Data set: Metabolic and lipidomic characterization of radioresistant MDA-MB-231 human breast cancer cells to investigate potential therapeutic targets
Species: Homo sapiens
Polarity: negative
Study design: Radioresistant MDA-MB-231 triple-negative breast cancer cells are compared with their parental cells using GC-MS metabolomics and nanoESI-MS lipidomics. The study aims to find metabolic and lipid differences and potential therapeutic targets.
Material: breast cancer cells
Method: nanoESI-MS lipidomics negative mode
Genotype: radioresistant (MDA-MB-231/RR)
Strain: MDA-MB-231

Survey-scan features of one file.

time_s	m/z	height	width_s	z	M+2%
36	582.2	5.6e3	4	-	-
36	593.1	4.7e3	3	-	-
36	598.1	3.8e3	14	-	-
36	1063.5	3.8e3	8	-	-
36	831.9	3.4e3	12	-	-
36	1041.5	3.0e3	6	-	-
36	644.1	2.8e3	5	-	-
36	540.1	3.6e3	8	-	-
36	1039.8	3.4e3	11	-	-
36	569.3	3.0e3	2	-	-
36	763.4	2.9e3	2	-	-
36	534.0	2.9e3	5	-	-
36	608.1	6.5e3	8	-	-
36	790.5	5.5e3	4	-	-
36	580.9	4.4e3	6	-	-
36	632.2	4.0e3	10	-	-
36	750.5	3.8e3	6	-	-
36	773.5	3.2e3	6	-	-
36	549.2	3.0e3	6	-	-
36	864.4	3.0e3	2	-	-
36	1028.8	2.9e3	5	-	-
36	837.6	2.8e3	8	-	-
36	767.5	2.7e3	10	-	-
36	835.6	4.6e3	1	-	-
36	1067.7	3.9e3	3	-	-
36	589.2	3.4e3	5	-	-
36	861.6	3.0e3	4	-	-
36	778.4	2.8e3	8	-	-
36	805.9	2.8e3	1	-	-
36	1061.2	2.8e3	5	-	-
37	614.3	5.1e3	5	-	-
37	806.4	4.7e3	11	-	-
37	612.5	3.9e3	2	-	-
37	1036.2	3.4e3	2	-	-
37	1043.4	3.3e3	4	-	-
37	745.6	3.2e3	4	-	-
37	812.4	2.9e3	11	1	-
37	846.3	2.8e3	2	-	-
37	636.0	2.8e3	14	-	-
37	570.2	2.8e3	4	-	-
37	639.3	2.7e3	4	-	-
37	718.6	6.7e3	1	-	-
37	597.1	4.3e3	10	-	-
37	1097.8	3.1e3	1	-	-
37	631.4	3.0e3	2	-	-
37	587.9	5.4e3	12	-	-
37	863.6	5.3e3	5	-	-
37	1065.0	4.3e3	2	-	-
37	534.3	3.9e3	1	-	-
37	1065.0	3.9e3	19	-	-
37	1063.7	3.5e3	2	-	-
37	558.7	6.7e3	2	-	-
37	551.0	4.5e3	4	-	-
37	1042.7	3.4e3	7	-	-
37	511.5	2.8e3	1	-	-
37	633.2	4.6e3	5	-	-
37	836.6	3.5e3	3	-	-
37	623.7	3.1e3	12	-	-
37	816.4	3.0e3	6	1	-
37	557.6	3.8e3	7	-	-
37	577.1	3.6e3	6	-	-
37	653.8	3.1e3	1	-	-
37	888.6	4.3e3	4	-	-
37	749.6	3.6e3	4	-	-
37	831.3	3.2e3	9	-	-
37	1067.6	3.1e3	1	-	-
38	568.2	6.6e3	7	-	-
38	776.6	4.1e3	6	-	-
38	762.4	4.0e3	5	-	-
38	612.6	3.8e3	1	-	-
38	742.6	3.2e3	7	-	-
38	1060.1	2.8e3	7	-	-
38	693.4	2.8e3	2	-	-
38	821.5	2.7e3	7	-	-
38	723.6	2.7e3	1	-	-
38	580.2	5.3e3	6	-	-
38	784.2	4.4e3	5	-	-
38	1069.5	3.8e3	7	-	-
38	606.0	3.4e3	3	-	-
38	721.6	3.4e3	7	-	-
38	533.2	3.3e3	7	-	-
38	1063.0	3.3e3	1	-	-
38	523.1	3.1e3	5	-	-
38	742.5	3.0e3	7	-	-
38	641.7	2.9e3	3	-	-
38	1012.5	2.9e3	11	1	-
38	1040.6	2.9e3	1	-	-
38	1086.8	2.9e3	9	-	-
38	558.9	6.9e3	19	-	-
38	535.4	6.9e3	2	-	-
38	806.5	4.2e3	15	-	-
38	719.5	4.5e3	7	-	-
38	539.8	2.8e3	1	-	-
38	886.7	6.9e3	1	-	-
38	567.0	6.9e3	20	-	-
38	583.1	6.5e3	7	-	-
38	567.2	5.3e3	16	-	-
38	590.9	3.8e3	3	-	-
38	1060.7	3.5e3	2	-	-
38	722.6	3.5e3	1	-	-
